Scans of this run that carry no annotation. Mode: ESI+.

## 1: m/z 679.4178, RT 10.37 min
peak_list:
  679.4193: 1000
  677.5095: 10
  677.4099: 59
  676.4614: 12
  650.5962: 13
  547.3197: 13
  545.3134: 9
  474.2509: 15
  434.1839: 17
  417.0588: 10
  348.1959: 16
  267.1231: 10
  219.1766: 17
  185.0781: 18
  184.0739: 192
  161.0835: 11
  125.0010: 37
  102.0679: 13

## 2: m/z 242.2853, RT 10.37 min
peak_list:
  242.2827: 1000
  223.1700: 41
  217.8609: 48
  210.9246: 43
  196.9513: 39
  175.1982: 46
  85.1029: 48

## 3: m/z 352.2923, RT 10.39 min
peak_list:
  349.3159: 26
  343.7908: 44
  343.2880: 149
  331.3077: 42
  265.2721: 121
  264.2689: 543
  257.2749: 24
  256.8984: 24
  256.2668: 38
  224.1768: 26
  185.0781: 75
  184.0742: 1000
  167.1805: 33
  125.0014: 71
  95.0860: 25
  93.0698: 27
  86.0986: 66
  82.0653: 31

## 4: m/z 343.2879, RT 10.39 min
peak_list:
  343.2904: 75
  341.3114: 523
  341.2674: 108
  341.1786: 56
  337.2039: 73
  322.2632: 73
  302.2805: 54
  265.2658: 66
  264.2694: 639
  257.0988: 61
  206.1994: 61
  184.0741: 1000
  184.0364: 89
  155.1877: 75
  125.0006: 92
  86.0933: 85
  84.0929: 106
  81.0715: 68

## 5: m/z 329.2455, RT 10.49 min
peak_list:
  327.2290: 761
  320.7261: 761
  286.3077: 935
  282.2762: 630
  271.2547: 609
  247.1629: 630
  193.1204: 805
  189.1284: 718
  187.1084: 630
  173.1450: 1000
  169.0674: 826
  163.1214: 935
  158.1025: 674
  149.0115: 739
  137.1329: 696
  135.1188: 783
  133.1019: 630
  119.0877: 783

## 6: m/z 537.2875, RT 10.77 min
peak_list:
  537.2881: 1000
  535.3623: 48
  535.2689: 326
  534.3862: 106
  518.4822: 28
  507.2755: 43
  463.2515: 69
  450.2539: 28
  449.2290: 61
  448.2571: 27
  447.2262: 44
  437.2730: 45
  436.2567: 60
  435.2127: 54
  422.2455: 38
  421.1999: 32
  397.3709: 30
  262.2564: 58

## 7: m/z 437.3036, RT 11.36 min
peak_list:
  437.3075: 157
  423.2867: 42
  325.3087: 98
  264.2701: 41
  258.0140: 44
  249.2588: 69
  199.0423: 44
  185.0600: 40
  184.0790: 38
  170.0337: 121
  169.0274: 1000
  168.0172: 44
  167.0047: 40
  156.1924: 38
  155.1851: 38
  137.1266: 46
  113.0005: 241
  85.0925: 42

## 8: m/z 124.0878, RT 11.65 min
peak_list:
  124.0884: 1000
  112.9530: 67

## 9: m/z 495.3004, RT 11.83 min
peak_list:
  495.3016: 1000
  493.5492: 21
  493.2293: 16
  488.8936: 12
  478.3215: 18
  477.2852: 15
  475.2004: 13
  474.7077: 20
  454.2403: 14
  344.2771: 17
  271.9033: 11
  258.0989: 20
  247.1794: 12
  184.0757: 88
  126.0038: 12
  104.1051: 16
  87.9740: 12
  86.0976: 18

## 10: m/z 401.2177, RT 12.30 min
peak_list:
  399.2997: 134
  390.7077: 120
  390.2084: 93
  389.7100: 526
  360.6940: 180
  360.1932: 311
  354.1800: 240
  353.6830: 185
  353.1811: 529
  352.6806: 1000
  297.1223: 106
  264.1047: 193
  239.2317: 101
  220.0268: 101
  208.0352: 161
  194.0344: 106
  191.1432: 114
  189.0125: 120

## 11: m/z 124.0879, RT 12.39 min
peak_list:
  124.0885: 1000
  115.9669: 38

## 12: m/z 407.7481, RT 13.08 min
peak_list:
  357.2043: 717
  340.2259: 394
  339.1698: 788
  337.1694: 707
  335.1563: 616
  257.0465: 394
  225.1056: 394
  205.0212: 858
  191.0030: 414
  189.0094: 1000
  184.0752: 707
  181.0306: 454
  174.9926: 454
  167.0354: 475
  163.0174: 616
  143.0024: 535
  102.0912: 323
  86.0992: 323

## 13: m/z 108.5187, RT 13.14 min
peak_list:
  106.0147: 1000
  97.0089: 633

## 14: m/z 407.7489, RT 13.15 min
peak_list:
  407.7508: 402
  339.1662: 245
  338.1664: 285
  337.1698: 1000
  283.2614: 199
  225.0473: 290
  213.0189: 186
  203.0213: 197
  191.0012: 178
  189.0068: 333
  185.0423: 133
  184.0742: 792
  181.0318: 189
  176.9917: 362
  174.9952: 428
  163.0164: 186
  125.0041: 255
  86.0971: 346

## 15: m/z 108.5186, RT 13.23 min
peak_list:
  102.9569: 99
  98.0126: 1000
  97.9863: 122
  89.0114: 108
  88.0062: 153
  86.0262: 131
  85.9449: 86

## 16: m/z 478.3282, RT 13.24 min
peak_list:
  478.3294: 1000
  460.7416: 93
  452.9874: 64
  420.2954: 77
  419.2696: 151
  393.9495: 71
  327.0954: 66
  322.0179: 79
  313.1785: 81
  312.1559: 71
  287.9979: 73
  212.9360: 68
  184.0756: 73
  169.0214: 75
  163.0186: 83
  123.1255: 68
  105.0703: 62
  86.0979: 62

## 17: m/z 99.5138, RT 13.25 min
peak_list:
  98.0074: 375
  97.0104: 1000
  89.0035: 332
  88.0446: 109
  88.0045: 717

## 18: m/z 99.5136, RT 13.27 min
peak_list:
  98.0083: 304
  97.0459: 29
  97.0107: 1000
  89.0042: 128
  88.0048: 740
  83.0856: 50
  79.0004: 130
  74.9380: 27

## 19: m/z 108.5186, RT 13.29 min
peak_list:
  107.0164: 624
  106.0136: 284
  98.0174: 1000
  97.0116: 431
  87.0069: 257

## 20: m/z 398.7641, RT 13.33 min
peak_list:
  398.7639: 296
  358.2334: 30
  357.2322: 109
  355.2158: 132
  340.2227: 38
  339.2202: 268
  338.2102: 132
  337.2059: 1000
  332.2252: 43
  331.2144: 184
  321.2112: 32
  320.1966: 36
  319.1936: 139
  313.2076: 95
  184.0733: 30
  163.0172: 72
  125.0017: 43
  86.0978: 63

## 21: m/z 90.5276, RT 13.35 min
peak_list:
  89.0030: 315
  88.0761: 139
  88.0234: 852
  88.0058: 407
  87.0048: 1000
  79.0350: 194

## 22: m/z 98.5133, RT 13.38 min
peak_list:
  97.0114: 351
  96.0361: 55
  96.0102: 802
  95.9035: 77
  95.0097: 148
  93.0097: 95
  92.1028: 95
  90.9477: 113
  88.0250: 87
  87.0064: 1000
  86.9237: 82
  86.0094: 90

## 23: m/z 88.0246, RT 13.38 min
peak_list:
  86.0105: 878
  85.9334: 1000
  78.0005: 659

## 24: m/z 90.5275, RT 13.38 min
peak_list:
  88.0251: 626
  87.0620: 45
  87.0057: 1000
  79.0190: 45
  78.9591: 40

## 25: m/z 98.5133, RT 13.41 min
peak_list:
  97.0112: 29
  96.0098: 1000
  95.0156: 67
  90.9477: 28
  88.9522: 28
  88.0068: 93
  87.0056: 792
  86.0086: 65
  77.9769: 31
  77.9488: 36

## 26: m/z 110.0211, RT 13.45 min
peak_list:
  110.0216: 27
  108.0199: 39
  106.0369: 16
  106.0139: 18
  105.0164: 64
  104.0174: 22
  100.0119: 19
  99.9483: 36
  99.0136: 254
  98.0153: 59
  97.0092: 29
  96.0105: 663
  95.0146: 39
  90.9464: 18
  88.0060: 39
  87.0053: 1000
  86.0076: 55
  78.0000: 107

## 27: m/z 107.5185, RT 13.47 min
peak_list:
  105.0147: 179
  104.0317: 154
  96.0102: 276
  95.0134: 680
  93.0225: 872
  89.0099: 167
  87.0025: 244
  86.0625: 167
  86.0087: 1000
  84.0143: 237

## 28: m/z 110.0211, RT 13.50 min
peak_list:
  110.0203: 59
  108.0195: 50
  107.0198: 19
  106.0162: 15
  105.0150: 50
  99.9498: 15
  99.0146: 334
  98.0157: 142
  97.0109: 41
  96.0105: 731
  95.0125: 36
  90.9497: 23
  90.0102: 25
  89.0125: 14
  88.0052: 28
  87.0056: 1000
  86.0078: 59
  78.0004: 64

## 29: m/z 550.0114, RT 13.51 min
peak_list:
  538.9897: 58
  538.5093: 94
  537.4935: 50
  528.9888: 51
  528.0022: 165
  527.5009: 254
  526.9941: 1000
  526.4964: 63
  525.9927: 46
  525.7915: 42
  470.9890: 42
  248.9154: 84
  247.9330: 63
  245.9364: 49
  170.9986: 36
  133.9717: 193
  115.9611: 164
  113.9650: 41

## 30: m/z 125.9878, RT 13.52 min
peak_list:
  125.9883: 109
  124.0349: 42
  122.9657: 25
  120.9808: 99
  118.9663: 36
  117.9780: 20
  117.9588: 45
  116.9695: 60
  115.9638: 25
  115.9436: 55
  115.0317: 36
  103.9549: 30
  102.9711: 229
  102.9462: 62
  94.9468: 24
  84.9608: 1000

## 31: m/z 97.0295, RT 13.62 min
peak_list:
  95.0116: 196
  87.0050: 1000
  82.9803: 250

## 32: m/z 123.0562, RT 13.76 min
peak_list:
  123.0558: 1000
  113.9638: 164
  104.0116: 45
  88.0239: 33
  80.0509: 30

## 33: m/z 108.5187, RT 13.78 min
peak_list:
  105.0166: 252
  99.9484: 205
  97.9745: 205
  96.0111: 929
  87.0052: 1000
  82.9970: 205

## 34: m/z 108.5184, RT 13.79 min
peak_list:
  105.0061: 115
  99.9505: 62
  99.0121: 254
  97.9526: 62
  96.0094: 323
  87.0051: 1000
  77.9993: 108

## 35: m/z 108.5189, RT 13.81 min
peak_list:
  106.0186: 163
  105.0135: 206
  96.0084: 389
  90.9524: 86
  87.0063: 1000

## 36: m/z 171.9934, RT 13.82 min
peak_list:
  166.9903: 68
  165.9615: 83
  150.9735: 95
  150.1171: 49
  150.0145: 1000
  149.9461: 436
  149.9250: 68
  148.9795: 716
  148.9507: 114
  148.0187: 129
  146.9829: 208
  138.8287: 53
  132.0078: 95
  131.9280: 121
  130.9570: 83
  128.0189: 61
  123.0244: 80
  122.0205: 356

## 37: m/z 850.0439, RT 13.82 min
peak_list:
  850.0416: 316
  819.4388: 43
  809.9997: 50
  809.0003: 282
  808.0032: 1000
  807.7506: 54
  807.7185: 47
  676.9884: 65
  675.9927: 55
  655.9930: 40
  584.7697: 48
  563.9691: 35
  550.6022: 37
  521.3192: 35
  495.4502: 34
  442.0042: 39
  325.1031: 39
  187.1385: 37

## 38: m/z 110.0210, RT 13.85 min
peak_list:
  110.0204: 108
  107.9943: 29
  105.0159: 168
  99.9483: 21
  99.0154: 180
  98.0153: 88
  97.0300: 30
  97.0092: 42
  96.0349: 17
  96.0115: 673
  95.0068: 18
  91.0941: 20
  89.0050: 30
  88.0216: 28
  87.0054: 1000
  86.9828: 39
  86.0076: 26
  78.0008: 38

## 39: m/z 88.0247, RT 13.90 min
peak_list:
  87.0068: 1000

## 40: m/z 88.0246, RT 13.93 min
peak_list:
  86.0084: 1000

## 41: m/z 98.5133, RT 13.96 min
peak_list:
  96.0113: 1000
  95.8811: 93
  88.0255: 66
  87.0859: 24
  87.0063: 966
  86.0098: 50
  78.9998: 58

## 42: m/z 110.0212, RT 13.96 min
peak_list:
  110.0223: 71
  108.0207: 48
  107.0219: 18
  106.0169: 35
  105.0158: 44
  99.0138: 215
  98.0175: 45
  97.0083: 21
  96.0103: 781
  95.0117: 48
  92.0902: 21
  90.9462: 18
  87.0573: 27
  87.0053: 1000
  86.8843: 33
  86.0078: 48
  85.9286: 19
  77.9998: 114

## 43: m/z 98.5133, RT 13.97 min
peak_list:
  96.0107: 1000
  95.0126: 131
  90.9493: 31
  87.0057: 977
  86.0073: 97

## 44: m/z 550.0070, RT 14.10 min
peak_list:
  539.0088: 107
  538.4989: 552
  527.9927: 98
  527.4974: 389
  527.4361: 82
  526.9948: 1000
  526.4963: 208
  525.9871: 161
  520.0192: 110
  432.9362: 89
  414.7721: 82
  321.9289: 142
  247.9332: 156
  246.9185: 130
  245.9422: 89
  184.9532: 84
  133.9715: 354
  115.9626: 154

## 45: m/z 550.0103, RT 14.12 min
peak_list:
  543.9664: 71
  539.5076: 77
  538.4958: 137
  537.0183: 101
  534.0222: 69
  528.0018: 114
  527.4962: 217
  527.4615: 101
  526.9973: 1000
  526.5161: 180
  504.0472: 131
  480.5493: 79
  434.9518: 77
  319.9302: 127
  229.1714: 67
  133.9702: 395
  115.9584: 146
  95.0107: 69

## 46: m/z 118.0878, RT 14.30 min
peak_list:
  118.0869: 1000
  106.0217: 94
  77.9441: 41

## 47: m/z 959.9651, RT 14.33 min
peak_list:
  959.9674: 1000
  957.9922: 349
  922.0083: 303
  921.8944: 60
  800.2520: 66
  744.3314: 86
  677.9681: 69
  657.6436: 69
  647.9247: 63
  453.9428: 66
  453.9015: 66
  371.9164: 69
  341.9305: 63
  314.2137: 60
  247.9362: 69
  175.1982: 60
  158.8648: 66
  80.9461: 57

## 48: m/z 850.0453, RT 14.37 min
peak_list:
  850.0369: 330
  809.9676: 41
  808.9845: 174
  808.0043: 1000
  760.8703: 45
  703.2441: 41
  675.9858: 82
  655.9583: 48
  635.9644: 44
  625.8008: 45
  563.9729: 56
  543.9707: 68
  451.9547: 73
  451.8911: 41
  348.9695: 51
  300.9232: 47
  299.9433: 66
  158.0557: 41

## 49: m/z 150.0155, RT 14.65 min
peak_list:
  150.0141: 1000
  146.9524: 74
  146.0340: 281
  132.0045: 277
  131.0782: 117
  128.9578: 109
  128.0200: 102
  126.9727: 86
  122.0213: 94
  117.0095: 82
  99.0029: 102
  98.9493: 74
  93.0720: 133
  89.0619: 94

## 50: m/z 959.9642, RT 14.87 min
peak_list:
  959.9673: 1000
  957.9944: 167
  957.9385: 52
  955.3878: 40
  922.0132: 333
  902.0510: 40
  867.8578: 35
  853.2564: 45
  827.0804: 37
  796.9120: 42
  790.0082: 55
  769.9672: 37
  713.5609: 47
  452.9345: 55
  338.9271: 35
  272.9468: 34
  177.0072: 56
  167.9361: 39

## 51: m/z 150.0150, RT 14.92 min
peak_list:
  150.0141: 1000
  146.0022: 112
  136.9949: 121
  133.0880: 73
  132.0959: 129
  131.9063: 91
  104.0112: 86
  103.8761: 47
  90.9039: 78

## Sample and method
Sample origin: Mus musculus
Instrument: Bruker impact HD (Q-TOF)
Preparation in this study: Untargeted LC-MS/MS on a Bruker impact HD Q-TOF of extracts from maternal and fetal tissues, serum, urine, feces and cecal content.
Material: colon
Time: embryonic day 17.5
Data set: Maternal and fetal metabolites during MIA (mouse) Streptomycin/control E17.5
